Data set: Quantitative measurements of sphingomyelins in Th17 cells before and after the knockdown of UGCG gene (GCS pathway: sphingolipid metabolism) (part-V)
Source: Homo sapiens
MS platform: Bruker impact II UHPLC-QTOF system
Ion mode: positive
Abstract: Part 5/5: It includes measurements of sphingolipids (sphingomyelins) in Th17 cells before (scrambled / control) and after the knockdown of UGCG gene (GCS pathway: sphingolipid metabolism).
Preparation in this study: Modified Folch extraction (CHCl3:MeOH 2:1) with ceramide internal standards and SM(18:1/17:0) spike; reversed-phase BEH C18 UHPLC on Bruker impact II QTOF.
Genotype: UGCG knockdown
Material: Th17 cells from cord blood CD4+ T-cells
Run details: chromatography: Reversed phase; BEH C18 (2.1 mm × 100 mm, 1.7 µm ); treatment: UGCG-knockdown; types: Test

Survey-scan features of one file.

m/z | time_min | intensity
832.871 | 0.05 | 8.7e4
764.884 | 0.05 | 8.6e4
995.827 | 0.05 | 8.4e4
981.812 | 0.05 | 8.4e4
1070.819 | 0.05 | 7.7e4
308.952 | 0.05 | 7.7e4
1029.819 | 0.05 | 7.6e4
1124.791 | 0.05 | 7.5e4
1015.805 | 0.05 | 6.7e4
900.857 | 0.05 | 6.7e4
853.350 | 0.05 | 6.1e4
948.863 | 0.05 | 5.9e4
1063.812 | 0.05 | 5.9e4
819.357 | 0.05 | 5.9e4
785.363 | 0.05 | 5.8e4
968.842 | 0.05 | 5.5e4
751.370 | 0.05 | 5.5e4
1090.796 | 0.05 | 5.4e4
1049.797 | 0.05 | 5.3e4
887.343 | 0.05 | 5.3e4
1097.803 | 0.05 | 5.1e4
655.896 | 0.05 | 4.8e4
717.377 | 0.05 | 4.8e4
921.336 | 0.05 | 4.6e4
1036.827 | 0.05 | 4.4e4
1138.806 | 0.05 | 4.4e4
1083.789 | 0.05 | 4.3e4
860.358 | 0.05 | 4.3e4
873.872 | 0.05 | 4.3e4
826.364 | 0.05 | 4.3e4
955.329 | 0.05 | 4.2e4
894.351 | 0.05 | 4.1e4
907.863 | 0.05 | 4.1e4
792.371 | 0.05 | 3.9e4
1016.848 | 0.05 | 3.8e4
758.378 | 0.05 | 3.7e4
989.321 | 0.05 | 3.6e4
928.344 | 0.05 | 3.5e4
1131.799 | 0.05 | 3.5e4
962.336 | 0.05 | 3.4e4
1192.776 | 0.05 | 3.4e4
683.383 | 0.05 | 3.3e4
941.857 | 0.05 | 3.3e4
724.384 | 0.05 | 3.1e4
1117.784 | 0.05 | 3.1e4
996.329 | 0.05 | 3.1e4
1023.314 | 0.05 | 3.0e4
1104.811 | 0.05 | 3.0e4
1158.784 | 0.05 | 2.8e4
1030.321 | 0.05 | 2.8e4
1165.791 | 0.05 | 2.7e4
799.379 | 0.05 | 2.7e4
1057.306 | 0.05 | 2.7e4
833.372 | 0.05 | 2.6e4
1009.842 | 0.05 | 2.6e4
867.366 | 0.05 | 2.5e4
690.391 | 0.05 | 2.4e4
765.386 | 0.05 | 2.3e4
935.351 | 0.05 | 2.3e4
901.359 | 0.05 | 2.2e4
1151.776 | 0.05 | 2.2e4
1064.314 | 0.05 | 2.2e4
943.497 | 0.05 | 2.2e4
1016.154 | 0.05 | 2.1e4
731.392 | 0.05 | 2.1e4
1206.791 | 0.05 | 2.1e4
607.886 | 0.05 | 2.1e4
1050.298 | 0.05 | 2.1e4
1084.832 | 0.05 | 2.1e4
966.159 | 0.05 | 2.1e4
993.493 | 0.05 | 2.1e4
1011.483 | 0.05 | 2.0e4
1091.298 | 0.05 | 2.0e4
1003.337 | 0.05 | 1.9e4
969.344 | 0.05 | 1.9e4
948.169 | 0.05 | 1.9e4
1111.816 | 0.05 | 1.9e4
1077.826 | 0.05 | 1.9e4
925.507 | 0.05 | 1.8e4
1098.306 | 0.05 | 1.8e4
938.825 | 0.05 | 1.7e4
649.389 | 0.05 | 1.7e4
1037.328 | 0.05 | 1.7e4
1061.477 | 0.05 | 1.7e4
1084.291 | 0.05 | 1.6e4
961.488 | 0.05 | 1.6e4
1260.762 | 0.05 | 1.6e4
1125.293 | 0.05 | 1.6e4
898.173 | 0.05 | 1.6e4
1172.799 | 0.05 | 1.6e4
1020.825 | 0.05 | 1.5e4
1071.321 | 0.05 | 1.5e4
621.902 | 0.05 | 1.5e4
916.164 | 0.05 | 1.5e4
952.841 | 0.05 | 1.5e4
975.502 | 0.05 | 1.5e4
301.138 | 0.05 | 1.4e4
874.373 | 0.05 | 1.4e4
998.164 | 0.05 | 1.4e4
1043.487 | 0.05 | 1.4e4
